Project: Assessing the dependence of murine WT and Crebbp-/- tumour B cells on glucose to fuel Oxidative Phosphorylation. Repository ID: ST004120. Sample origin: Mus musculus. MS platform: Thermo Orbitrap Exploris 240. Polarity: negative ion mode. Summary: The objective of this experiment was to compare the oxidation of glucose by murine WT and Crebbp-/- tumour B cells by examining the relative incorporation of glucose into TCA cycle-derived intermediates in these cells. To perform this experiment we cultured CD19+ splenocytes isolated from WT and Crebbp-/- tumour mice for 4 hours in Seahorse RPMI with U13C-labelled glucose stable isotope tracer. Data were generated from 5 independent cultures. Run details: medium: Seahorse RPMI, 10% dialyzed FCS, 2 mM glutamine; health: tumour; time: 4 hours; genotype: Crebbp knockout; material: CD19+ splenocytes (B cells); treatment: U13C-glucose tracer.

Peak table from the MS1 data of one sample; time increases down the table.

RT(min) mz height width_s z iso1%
1.18 819.519 3.0e5 5 1 62
1.18 723.479 2.9e5 9 2 103
1.18 797.535 2.7e5 6 1 50
1.18 817.503 2.0e5 6 1 47
1.18 793.503 1.5e5 6 1 47
1.18 83.058 1.3e5 11 - -
1.18 843.518 7.8e4 7 - -
1.18 743.487 6.1e4 5 - -
1.18 767.487 6.1e4 6 - -
1.18 93.174 5.8e4 4 - -
1.18 415.753 5.8e4 4 - -
1.18 83.170 5.3e4 5 - -
1.18 865.502 4.2e4 4 - -
1.19 416.761 6.3e5 7 2 60
1.19 832.514 5.7e5 7 - -
1.19 98.395 5.5e5 7 - -
1.19 833.518 5.0e5 9 - -
1.19 745.503 3.4e5 8 - -
1.19 782.498 3.4e5 8 1 58
1.19 92.726 3.4e5 5 - -
1.19 98.507 2.7e5 5 - -
1.19 881.519 2.5e5 8 1 47
1.19 421.227 2.4e5 11 - -
1.19 710.471 2.2e5 8 2 74
1.19 869.553 2.1e5 6 1 51
1.19 871.535 1.6e5 11 1 56
1.19 891.570 1.6e5 7 - -
1.19 92.838 1.5e5 7 - -
1.19 653.302 1.5e5 11 - -
1.19 393.769 1.1e5 5 - -
1.19 379.753 1.0e5 5 - -
1.19 719.487 1.0e5 10 1 39
1.19 90.059 8.6e4 6 - -
1.19 823.551 8.3e4 5 - -
1.19 792.518 7.9e4 4 - -
1.19 848.544 7.7e4 5 - -
1.19 98.394 7.1e4 5 - -
1.19 92.950 6.0e4 5 - -
1.19 98.618 5.7e4 5 - -
1.19 89.611 5.1e4 4 - -
